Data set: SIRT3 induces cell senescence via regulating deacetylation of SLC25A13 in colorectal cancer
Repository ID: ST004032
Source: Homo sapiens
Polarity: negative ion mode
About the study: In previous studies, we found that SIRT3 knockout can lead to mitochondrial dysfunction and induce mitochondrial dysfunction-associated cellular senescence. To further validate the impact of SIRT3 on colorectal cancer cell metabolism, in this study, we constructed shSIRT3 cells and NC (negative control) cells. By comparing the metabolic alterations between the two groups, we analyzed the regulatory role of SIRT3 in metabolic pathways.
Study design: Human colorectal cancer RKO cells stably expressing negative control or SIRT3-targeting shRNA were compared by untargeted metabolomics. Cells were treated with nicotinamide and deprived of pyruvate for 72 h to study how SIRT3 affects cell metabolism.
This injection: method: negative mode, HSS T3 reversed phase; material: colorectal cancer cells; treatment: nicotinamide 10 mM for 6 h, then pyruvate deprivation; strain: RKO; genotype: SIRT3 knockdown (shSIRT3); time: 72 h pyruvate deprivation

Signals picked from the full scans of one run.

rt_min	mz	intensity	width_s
6.98	191.9309	4.5e5	243
6.98	205.9344	4.0e5	241
7.04	127.0382	1.7e5	244
7.06	159.8921	1.8e5	212
7.08	500.7827	1.8e5	148
7.08	342.8527	1.7e5	119
7.09	207.9172	1.7e6	244
7.09	308.8629	1.4e6	151
7.09	99.9239	5.6e5	248
7.09	305.8594	4.3e5	154
7.09	324.8576	2.8e5	150
7.09	311.8421	2.7e5	155
7.09	191.9271	2.5e5	163
7.09	195.9045	2.1e5	107
7.09	145.9399	1.8e5	154
7.09	350.8566	1.7e5	135
7.11	309.8550	6.5e5	156
7.11	334.8622	3.5e5	154
7.13	117.0175	1.8e6	54
7.13	177.0388	4.6e5	424
7.13	145.0852	1.7e5	157
7.13	262.8571	1.5e5	151
7.14	192.9273	1.6e6	245
7.14	378.0962	1.3e6	26
7.14	340.8522	4.4e5	152
7.14	306.8671	2.6e5	118
7.16	496.7873	1.7e5	70
7.16	136.8899	1.5e5	218
7.18	153.0539	3.9e5	225
7.18	144.9213	2.4e5	153
7.18	408.7868	2.1e5	68
7.18	234.9017	2.1e5	151
7.19	353.8467	3.5e5	149
7.19	424.7820	2.0e5	105
7.21	312.8582	2.2e5	91
7.21	379.0999	1.9e5	27
7.23	335.8604	3.4e5	152
7.23	455.7847	3.1e5	150
7.24	231.8935	9.3e5	153
7.24	229.9147	2.9e5	245
7.26	134.0453	1.9e6	14
7.26	90.9317	7.0e5	252
7.26	411.0714	3.4e5	59
7.26	306.8581	1.7e5	137
7.28	223.8986	4.7e5	240
7.28	143.0695	2.6e5	247
7.28	169.0489	1.9e5	163
7.29	115.0382	6.1e5	590
7.36	188.9112	7.8e5	161
7.38	131.0331	9.0e5	39
7.41	87.9235	7.4e5	204
7.41	275.9049	2.2e5	28
7.44	91.9193	1.8e5	157
7.44	222.9012	1.6e5	70
7.46	275.9172	1.9e5	21
7.46	187.9033	1.6e5	91
7.48	132.8660	8.6e5	7
7.48	200.9638	4.3e5	28
7.48	89.9238	3.8e5	252
7.48	326.9019	3.0e5	14
7.48	362.1014	2.7e5	24
7.48	406.8449	2.2e5	24
7.48	404.8444	2.2e5	21
7.48	521.7718	1.8e5	23
7.48	156.9737	1.7e5	20
7.48	88.9834	1.6e5	38
7.48	472.8318	1.5e5	14
7.49	258.9147	1.3e6	27
7.49	299.9178	3.8e5	20
7.49	129.9739	3.1e5	17
7.49	420.8396	3.0e5	25
7.49	148.9373	2.1e5	237
7.49	417.8531	1.7e5	14
7.49	111.0069	1.5e5	119
7.51	375.8418	5.1e5	25
7.51	260.9150	2.9e5	28
7.51	289.8892	1.8e5	36
7.51	180.9715	1.5e5	11
7.51	392.8448	1.5e5	26
7.53	146.9641	7.4e5	17
7.54	132.8660	9.2e5	34
7.54	303.9123	1.7e5	28
7.54	492.7691	1.6e5	26
7.56	179.9346	3.3e5	237
7.59	159.8851	1.9e5	90
7.63	171.1010	2.8e5	245
7.68	146.9216	3.0e5	242
7.68	177.9113	2.2e5	238
7.74	342.8240	1.9e5	32
7.74	299.8233	1.7e5	24
7.76	78.9572	8.2e5	40
7.76	196.8929	4.1e5	150
7.76	241.8908	2.6e5	32
7.76	298.8339	2.1e5	76
7.76	242.8986	1.9e5	34
7.78	207.8352	5.1e5	23
7.78	78.9170	2.1e5	165
7.78	199.8978	2.0e5	36
7.79	197.8064	3.4e5	22
7.79	199.8034	1.7e5	22
7.81	101.0225	1.9e6	27
7.81	209.0652	2.2e5	152
7.81	187.8718	1.6e5	29
7.84	122.8923	4.9e5	150
7.84	171.0047	1.7e5	31
7.88	205.8381	5.9e5	23
7.88	172.8661	2.1e5	50
7.88	124.8893	1.5e5	88
7.89	180.8980	1.2e6	245
7.91	232.9014	4.0e5	153
7.91	227.8991	2.1e5	111
7.93	88.9891	2.2e5	24
7.93	328.8277	1.9e5	26
7.93	160.9161	1.8e5	101
7.93	135.0487	1.6e5	35
7.94	182.8950	3.9e5	249
7.94	324.8970	2.3e5	107
7.94	164.8344	2.0e5	24
7.94	208.9337	1.9e5	184
7.96	160.8402	5.3e5	24
7.96	170.8691	3.8e5	43
7.96	195.8092	2.7e5	20
7.96	191.8535	2.2e5	26
7.96	209.8324	1.9e5	21
7.98	215.8670	7.2e5	27
7.98	141.8662	2.8e5	33
7.98	126.8791	2.1e5	27
7.98	123.9001	1.5e5	64
7.98	351.8659	1.5e5	6
8.01	233.9293	6.4e5	157
8.01	162.8373	4.8e5	25
8.01	297.8259	4.4e5	33
8.01	326.8286	4.0e5	38
8.01	339.8370	3.1e5	152
8.01	143.8633	1.9e5	25
8.03	162.8917	2.5e5	240
8.03	322.8965	2.1e5	97
8.04	186.0756	2.0e5	11
8.04	157.8612	1.6e5	24
8.04	133.0488	1.6e5	29
8.06	225.8959	1.1e6	32
8.06	366.0127	1.6e5	12
8.08	606.0717	5.4e5	7
8.08	411.0101	2.5e5	14
8.08	632.9430	2.1e5	4
8.09	412.0166	2.3e5	8
8.11	329.0840	8.6e5	4
8.12	586.1403	2.0e6	4
8.12	743.1841	2.0e6	4
8.12	645.1400	2.0e6	4
8.12	376.0650	1.6e6	4
8.12	328.0439	1.5e6	4
8.12	346.0541	1.4e6	4
8.12	613.1581	1.3e6	4
8.12	729.2670	1.2e6	4
8.12	271.0671	1.2e6	4
8.12	497.1002	1.1e6	4
8.12	479.0892	1.1e6	3
8.12	337.0430	1.1e6	4
8.12	610.1135	1.1e6	4
8.12	321.0479	1.1e6	4
8.12	642.0823	1.1e6	4
8.12	615.1183	1.0e6	4
8.12	363.0338	1.0e6	4
8.12	313.0779	1.0e6	4
8.12	366.9966	1.0e6	4
8.12	463.0792	1.0e6	4
8.12	640.1581	9.9e5	4
8.12	651.0937	9.9e5	4
8.12	243.0610	9.4e5	4
8.12	683.1624	9.0e5	4
8.12	634.1045	8.9e5	4
8.12	697.1789	8.9e5	4
8.12	464.0962	8.8e5	4
8.12	298.0780	8.6e5	4
8.12	483.2192	8.4e5	4
8.12	299.0621	8.4e5	4
8.12	652.0769	8.2e5	4
8.12	477.1638	8.0e5	4
8.12	664.1149	7.9e5	4
8.12	628.0671	7.9e5	4
8.12	380.0599	7.2e5	4
8.12	588.1375	7.2e5	4
8.12	666.0951	7.0e5	4
8.12	467.0897	6.8e5	4
8.12	373.0625	6.8e5	4
8.12	507.1380	6.8e5	4
8.12	338.0651	6.7e5	4
8.12	446.0955	6.6e5	4
8.12	707.1633	6.1e5	5
8.12	265.0566	6.1e5	4
8.12	610.0917	5.8e5	4
8.12	289.0667	5.8e5	5
8.12	653.1525	5.8e5	4
8.12	210.9998	5.7e5	4
8.12	133.0137	5.4e5	4
8.12	604.0799	5.4e5	4
8.12	449.1329	5.3e5	5
8.12	549.0855	5.2e5	4
8.12	365.0488	5.2e5	4
8.12	667.0933	5.1e5	4
8.12	191.0181	5.1e5	4
8.12	354.1044	5.1e5	5
8.12	411.0715	5.1e5	5
8.12	418.0914	5.0e5	4
8.12	740.1845	5.0e5	4
8.12	133.0124	4.9e5	5
8.12	556.1180	4.9e5	4
8.12	773.1946	4.8e5	4
8.12	302.0650	4.7e5	6
8.12	178.0718	4.5e5	4
8.12	635.0764	4.4e5	4
8.12	589.0707	4.3e5	4
8.12	675.1051	4.2e5	4
8.12	346.0627	4.2e5	4
8.12	547.1336	4.2e5	8
8.12	361.0540	4.1e5	4
8.12	619.1047	4.0e5	4
8.12	408.0000	3.8e5	4
8.12	256.0567	3.7e5	3
8.12	665.0986	3.6e5	4
8.12	572.1454	3.1e5	4
8.12	323.0271	2.8e5	4
8.14	457.1559	1.9e6	4
8.14	367.0991	1.7e6	4
8.14	564.1784	1.7e6	4
8.14	650.0861	1.4e6	4
8.14	352.0884	1.1e6	4
8.14	459.1177	1.1e6	3
8.14	305.0457	8.8e5	5
8.14	191.0810	8.6e5	3
8.14	396.0522	7.3e5	4
8.14	415.0028	7.0e5	4
8.14	629.0508	6.7e5	5
8.14	430.0131	6.6e5	4
8.14	462.0651	5.8e5	4
8.14	349.0248	5.4e5	4
8.14	284.0640	5.4e5	4
8.14	668.0726	5.2e5	4
8.14	691.1005	4.7e5	5
8.14	478.0560	4.2e5	4
8.14	332.1451	4.1e5	4
8.14	304.0602	3.9e5	7
8.14	420.1068	3.7e5	7
8.14	308.1603	3.0e5	4
8.15	566.1216	1.9e6	4
8.15	495.0995	1.4e6	4
8.15	530.0829	1.2e6	4
8.15	295.0925	8.2e5	4
8.15	232.0813	8.1e5	4
8.15	309.1110	7.2e5	4
8.15	360.1399	7.0e5	11
8.15	342.0932	6.3e5	4
8.15	342.1042	5.5e5	4
8.15	390.0804	4.1e5	4
8.15	436.1016	3.6e5	6
8.15	96.8357	3.5e5	14
8.15	359.0943	3.4e5	4
8.15	479.1261	3.2e5	4
8.15	326.1092	2.7e5	4
8.17	432.1064	2.0e6	5
8.17	411.0252	2.0e6	4
8.17	200.0549	2.0e6	4
8.17	84.0072	1.6e6	19
8.17	531.1385	1.6e6	4
8.17	117.0539	1.6e6	5
8.17	376.0473	1.3e6	4
8.17	376.1169	1.1e6	5
8.17	406.0900	8.1e5	6
8.17	113.0338	7.7e5	64
8.17	190.0164	6.8e5	8
8.17	358.1241	5.5e5	5
8.17	302.1347	5.5e5	7
8.17	130.0127	4.7e5	11
8.17	351.0587	4.4e5	5
8.17	270.1450	4.2e5	4
8.17	328.1138	4.1e5	5
8.17	103.0018	3.9e5	13
8.17	399.1511	3.9e5	4
8.17	631.9359	3.8e5	11
8.17	118.0127	3.8e5	12
8.17	504.1012	3.4e5	4
8.17	112.0021	3.4e5	24
8.17	450.1174	3.3e5	6
8.17	352.1136	2.9e5	5
8.17	157.0237	2.4e5	20
8.17	253.0565	2.2e5	7
8.17	381.1293	1.5e5	5
8.18	88.0022	1.8e6	39
8.18	180.0650	1.4e6	4
8.18	116.0334	1.4e6	724
8.18	351.0038	1.2e6	5
8.18	214.0706	1.2e6	5
8.18	308.9930	1.1e6	4
8.18	141.0287	9.2e5	33
8.18	330.0930	8.2e5	4
8.18	354.9983	7.7e5	4
8.18	196.0600	7.3e5	3
8.18	561.5380	6.1e5	5
8.18	428.5877	5.7e5	4
8.18	489.1282	5.7e5	4
8.18	313.9967	5.5e5	4
8.18	481.1050	5.2e5	4
8.18	524.1723	5.2e5	5
8.18	231.0433	4.4e5	3
8.18	326.9910	4.4e5	4
8.18	278.1133	3.5e5	6
8.18	487.1490	3.2e5	4
8.18	158.0441	2.3e5	66
8.18	185.0552	2.1e5	7
8.18	317.1338	2.0e5	5
8.18	216.0500	1.8e5	6
8.18	93.0327	1.6e5	6
8.20	125.0337	1.9e6	8
8.20	686.1391	1.8e6	6
8.20	386.0041	1.6e6	4
8.20	438.0993	1.3e6	3
8.20	299.9719	1.2e6	4
8.20	98.0229	1.2e6	103
8.20	281.1066	1.1e6	4
8.20	326.0982	9.7e5	4
8.20	326.1234	8.6e5	4
8.20	114.0178	8.3e5	89
8.20	99.0181	7.1e5	136
8.20	325.0432	6.8e5	4
8.20	308.0054	5.9e5	4
8.20	273.0717	4.4e5	4
8.20	301.9688	3.5e5	4
8.20	129.0287	3.5e5	58
8.20	291.1009	3.4e5	8
8.20	302.1167	3.4e5	4
8.20	576.1211	3.1e5	4
8.20	227.0661	2.9e5	7
8.20	401.1665	2.8e5	3
8.20	172.0599	2.6e5	20
8.20	146.0440	2.6e5	82
8.20	214.0456	2.3e5	22
8.20	143.0444	2.2e5	36
8.20	132.0284	2.0e5	18
8.21	261.0540	1.4e6	12
8.21	221.0918	1.3e6	4
8.21	129.0175	1.3e6	22
8.21	434.1222	7.5e5	3
8.21	226.0708	6.5e5	4
8.21	230.0658	5.4e5	6
8.21	417.1072	4.6e5	4
8.21	561.1484	4.2e5	4
8.21	463.0943	3.2e5	4
8.21	326.0093	3.0e5	4
8.21	331.1499	2.8e5	11
8.21	372.1397	2.7e5	4
8.21	85.0276	2.3e5	29
8.21	424.1346	1.8e5	5
8.21	303.1551	1.5e5	6
8.23	265.0820	2.0e6	4
8.23	958.3967	2.0e6	4
8.23	384.0858	9.1e5	4
8.23	266.1024	8.3e5	4
8.23	473.1332	7.5e5	5
8.23	187.1072	6.2e5	4
8.23	314.1347	5.8e5	5
8.23	236.0915	4.0e5	13
8.23	315.0824	3.2e5	5
8.23	235.1076	2.3e5	10
8.25	192.0321	1.1e6	5
8.25	234.0794	5.2e5	5
8.25	279.0836	4.0e5	4
8.25	224.0550	3.4e5	7
8.25	273.1446	2.9e5	6
8.25	359.1559	2.3e5	9
8.25	115.0130	2.2e5	54
8.25	168.0397	2.1e5	71
8.25	433.1368	1.9e5	5
8.25	114.0541	1.7e5	11
8.26	286.0897	1.9e6	4
8.26	88.0385	1.5e6	5
8.26	227.1025	1.4e6	4
8.26	271.0926	1.2e6	4
8.26	313.0248	1.0e6	3
8.26	274.0220	9.4e5	3
8.26	306.9903	9.3e5	4
8.26	303.1186	9.1e5	4
8.26	304.0114	7.4e5	4
8.26	216.0865	7.3e5	4
8.26	317.0978	6.2e5	4
8.26	544.2238	5.8e5	4
8.26	340.1249	5.7e5	4
8.26	267.0194	5.6e5	4
8.26	308.0978	4.3e5	5
8.26	553.1262	4.2e5	3
8.26	225.0868	3.8e5	7
8.26	139.0131	3.5e5	25
8.26	404.1118	3.3e5	10
8.26	373.1715	3.2e5	10
8.26	244.1291	3.0e5	6
8.26	332.1451	2.2e5	4
8.26	78.9170	2.2e5	116
8.28	131.0331	1.7e6	10
8.28	343.9747	1.4e6	4
8.28	392.1483	1.4e6	4
